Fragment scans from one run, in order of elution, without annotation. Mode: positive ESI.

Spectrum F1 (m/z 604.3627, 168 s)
1. 604.369:100
2. 74.099:20
3. 546.352:19
4. 531.266:14
5. 487.272:9
6. 119.086:6
7. 463.339:3
8. 341.319:2
9. 184.081:2
10. 145.099:2
11. 133.066:1
12. 133.087:1
13. 379.274:1

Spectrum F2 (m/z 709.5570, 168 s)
1. 379.282:100
2. 353.266:83
3. 709.550:15
4. 178.119:3

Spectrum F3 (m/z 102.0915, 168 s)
1. 60.048:100
2. 102.093:71
3. 60.083:10
4. 58.068:7
5. 74.098:4

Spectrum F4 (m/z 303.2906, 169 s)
1. 286.275:100
2. 199.060:56
3. 59.065:30
4. 57.073:15

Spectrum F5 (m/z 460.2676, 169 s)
1. 460.270:100
2. 415.215:45
3. 119.086:39
4. 135.082:13
5. 339.284:6
6. 133.072:5
7. 295.115:5
8. 132.141:3
9. 129.053:3
10. 442.361:2
11. 85.028:1

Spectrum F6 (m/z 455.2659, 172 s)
1. 321.210:100
2. 455.269:59
3. 395.247:29
4. 335.225:24

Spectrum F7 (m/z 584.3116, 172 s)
1. 584.309:100
2. 539.255:61
3. 483.197:24
4. 159.082:13
5. 175.014:8
6. 253.120:5
7. 443.340:5
8. 131.087:4
9. 231.082:4
10. 373.102:3
11. 107.052:3
12. 524.307:3
13. 131.052:2
14. 117.072:2

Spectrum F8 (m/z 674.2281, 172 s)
1. 614.178:100
2. 616.173:52
3. 674.227:12
4. 557.161:4

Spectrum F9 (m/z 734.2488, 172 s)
1. 616.177:100
2. 638.159:20
3. 674.231:20
4. 734.251:6
5. 521.141:3

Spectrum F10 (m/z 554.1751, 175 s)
1. 371.102:100
2. 355.070:72
3. 223.063:28
4. 281.052:24
5. 554.176:23
6. 266.999:20
7. 207.032:10
8. 537.148:8
9. 297.084:6
10. 519.138:6

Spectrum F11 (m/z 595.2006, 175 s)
1. 595.206:100
2. 59.064:25
3. 510.288:7
4. 488.048:7
5. 535.301:4
6. 400.084:4

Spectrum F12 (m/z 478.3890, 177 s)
1. 88.114:100
2. 358.281:17
3. 337.282:11
4. 251.175:9
5. 88.080:8

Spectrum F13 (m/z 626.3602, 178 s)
1. 626.363:100
2. 433.397:69
3. 432.385:39
4. 431.395:36
5. 165.089:35
6. 88.114:32
7. 530.147:17
8. 609.421:15
9. 438.310:13
10. 166.093:13
11. 486.131:8
12. 141.019:6
13. 530.113:6
14. 167.098:4
15. 445.257:3
16. 88.075:2

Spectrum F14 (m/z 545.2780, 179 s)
1. 435.170:100
2. 545.277:38
3. 229.002:35
4. 183.041:17
5. 379.106:12
6. 485.104:6
7. 485.127:4
8. 165.031:3

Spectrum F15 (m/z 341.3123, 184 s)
1. 323.226:100
2. 59.063:34
3. 165.075:17
4. 88.109:13
5. 152.058:9
6. 324.210:9
7. 305.073:9
8. 229.043:8
9. 228.089:8
10. 209.074:7
11. 153.074:5
12. 168.056:3

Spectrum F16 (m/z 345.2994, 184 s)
1. 328.080:100
2. 327.292:96
3. 345.298:61
4. 328.012:30
5. 181.015:22
6. 253.260:16
7. 98.985:12
8. 328.290:12
9. 328.177:9
10. 283.268:9
11. 174.991:8
12. 253.245:8
13. 71.090:8
14. 85.103:7
15. 328.204:7
16. 104.994:7
17. 271.272:6
18. 262.974:6
19. 235.242:6
20. 235.253:6
21. 123.119:6
22. 95.088:6
23. 111.116:5
24. 175.996:5
25. 57.073:5
26. 81.068:5
27. 271.257:4
28. 262.989:4
29. 252.003:4
30. 252.050:4
31. 59.062:4
32. 109.099:3
33. 165.003:3
34. 285.067:3

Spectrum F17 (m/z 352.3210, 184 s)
1. 352.316:100
2. 335.285:15
3. 335.199:5
4. 171.144:3
5. 265.175:2
6. 140.070:1
7. 279.100:1
8. 278.280:1
9. 198.127:1
10. 128.092:1
11. 127.088:1
12. 89.065:1
13. 59.067:1

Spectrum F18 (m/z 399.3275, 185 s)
1. 399.324:100
2. 299.163:34
3. 381.312:32
4. 199.072:21
5. 338.964:7
6. 341.198:7
7. 255.174:5
8. 382.333:5
9. 273.262:3
10. 57.075:3
11. 211.152:3
12. 101.098:3
13. 197.139:3
14. 256.959:2
15. 143.008:2
16. 119.089:2
17. 229.161:2
18. 98.982:2
19. 381.352:2
20. 251.180:2
21. 241.160:2
22. 339.194:2
23. 59.062:2
24. 279.062:2
25. 269.213:2
26. 268.174:2
27. 382.271:2
28. 243.106:2
29. 124.996:2
30. 325.258:2
31. 143.085:2
32. 191.109:2
33. 173.133:1
34. 269.181:1
35. 170.994:1
36. 267.213:1

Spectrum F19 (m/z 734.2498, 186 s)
1. 638.159:100
2. 616.178:50
3. 594.171:17
4. 521.132:13
5. 674.231:11
6. 656.165:6
7. 734.250:4

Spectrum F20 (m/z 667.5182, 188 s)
1. 667.517:100
2. 323.226:46
3. 607.495:40
4. 309.209:24
5. 383.250:5

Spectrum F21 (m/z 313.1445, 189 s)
1. 149.023:100
2. 313.145:76
3. 91.058:56
4. 205.082:18
5. 65.043:7
6. 121.029:3

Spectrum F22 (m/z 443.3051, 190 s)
1. 323.226:100
2. 309.209:17
3. 383.247:16

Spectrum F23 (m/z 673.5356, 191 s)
1. 329.242:100
2. 673.531:54
3. 367.282:16
4. 389.265:5
5. 613.499:4

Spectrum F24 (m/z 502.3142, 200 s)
1. 88.114:100
2. 361.279:92
3. 485.289:87
4. 323.226:74
5. 339.281:73
6. 467.346:51
7. 351.208:46
8. 133.065:46
9. 484.102:43
10. 467.390:43
11. 443.280:42
12. 382.270:37
13. 324.226:36
14. 484.325:35
15. 459.254:34
16. 88.080:33
17. 361.264:32
18. 376.968:31
19. 485.338:30
20. 395.110:29
21. 484.132:26
22. 439.359:25
23. 414.262:24
24. 339.306:22
25. 439.125:21
26. 119.087:20
27. 425.107:20
28. 425.116:20
29. 161.100:20
30. 159.130:20
31. 123.077:18
32. 485.268:17
33. 459.281:17
34. 197.073:17
35. 185.139:16
36. 415.217:16

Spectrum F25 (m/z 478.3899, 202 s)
1. 88.114:100
2. 478.390:79
3. 88.079:4

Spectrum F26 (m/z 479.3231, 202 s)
1. 479.325:100
2. 88.112:71
3. 59.065:28
4. 89.118:11
5. 88.075:8

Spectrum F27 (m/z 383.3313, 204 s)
1. 383.329:100
2. 323.222:19
3. 334.279:6
4. 341.246:5
5. 324.302:5
6. 81.072:5
7. 366.316:3
8. 325.287:3
9. 324.316:3
10. 123.119:2
11. 98.095:2
12. 159.114:2
13. 88.111:2
14. 59.062:2
15. 127.087:2
16. 322.995:1

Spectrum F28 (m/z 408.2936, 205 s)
1. 149.023:100
2. 391.285:52
3. 408.294:37
4. 167.033:14
5. 279.162:8
6. 136.042:6
7. 113.133:5
8. 261.152:4

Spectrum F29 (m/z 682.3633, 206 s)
1. 682.364:100
2. 622.182:25
3. 637.331:12
4. 665.358:8
5. 531.281:8
6. 637.350:8
7. 637.291:7
8. 119.087:4
9. 411.183:2
10. 665.331:2
11. 397.201:2
12. 505.177:2
13. 441.178:2
14. 237.163:2
15. 617.175:2
16. 541.394:2
17. 581.283:2
18. 636.134:2
19. 578.204:2
20. 133.065:1
21. 545.268:1
22. 353.175:1
23. 184.069:1
24. 622.238:1
25. 622.267:1
26. 531.259:1
27. 118.126:1

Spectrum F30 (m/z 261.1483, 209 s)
1. 98.976:100
2. 159.032:41
3. 99.984:30
4. 141.007:24
5. 159.995:13
6. 160.031:13
7. 201.074:9
8. 139.999:8
9. 54.991:5
10. 158.999:4

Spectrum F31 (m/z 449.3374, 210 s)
1. 449.339:100
2. 59.063:50
3. 342.010:2

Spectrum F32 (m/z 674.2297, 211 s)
1. 614.181:100
2. 616.175:47
3. 674.225:15
4. 638.165:3
5. 555.160:3

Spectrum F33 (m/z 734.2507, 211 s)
1. 616.174:100
2. 638.154:22
3. 674.228:16
4. 734.245:8
5. 521.145:3

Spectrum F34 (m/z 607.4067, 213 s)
1. 607.409:100
2. 217.105:30
3. 547.107:28
4. 59.063:3
5. 429.378:3
6. 413.286:3

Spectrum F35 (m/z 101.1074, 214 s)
1. 101.110:100
2. 59.062:34
3. 84.090:10
4. 60.048:3
5. 56.066:2

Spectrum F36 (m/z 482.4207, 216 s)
1. 482.419:100
2. 341.303:17
3. 381.301:6
4. 307.303:6
5. 239.147:4
6. 297.149:3
7. 447.396:3
8. 423.341:3
9. 251.152:3
10. 331.229:2
11. 283.173:2
12. 465.358:2
13. 464.187:2
14. 464.315:2
15. 437.355:2
16. 85.030:2
17. 133.089:1
18. 465.402:1
19. 163.151:1
20. 341.337:1
21. 289.287:1

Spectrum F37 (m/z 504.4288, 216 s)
1. 446.375:100
2. 428.364:69
3. 504.426:44
4. 165.092:13
5. 469.342:10
6. 431.227:8
7. 88.114:7
8. 164.086:7
9. 353.205:7
10. 149.022:7
11. 133.065:6
12. 469.358:6
13. 59.065:5
14. 327.250:5
15. 137.091:4
16. 486.378:4
17. 119.096:4
18. 391.292:4
19. 324.223:3

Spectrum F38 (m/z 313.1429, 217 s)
1. 149.022:100
2. 91.055:76
3. 313.140:58
4. 205.086:21
5. 226.137:5

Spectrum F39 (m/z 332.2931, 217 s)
1. 332.293:100
2. 149.060:15
3. 315.154:7
4. 315.289:6
5. 315.131:5
6. 185.120:3
7. 151.027:3
8. 149.025:2
9. 315.251:2
10. 105.032:2
11. 88.112:2
12. 121.098:1
13. 92.063:1

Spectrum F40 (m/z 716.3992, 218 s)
1. 716.403:100
2. 675.270:54
3. 617.173:28
4. 616.190:22
5. 617.198:17
6. 575.499:13
7. 654.112:10
8. 616.165:8
9. 656.131:8
10. 431.230:7
11. 671.340:7
12. 615.174:6
13. 407.139:6
14. 656.114:4
15. 233.100:3
16. 658.327:2
17. 557.179:2

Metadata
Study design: Mice fed a 5% ethanol diet for 10 days were injected with adenovirus expressing shRNA against Bmal1 or a control shRNA (Lacz) to test how Bmal1 knockdown affects liver metabolism. Liver tissue from each group was pooled. Pooled plasma, lipid standards and pooled experiment samples served as QC and standards.
Method: positive mode
Run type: pooled QC
Project: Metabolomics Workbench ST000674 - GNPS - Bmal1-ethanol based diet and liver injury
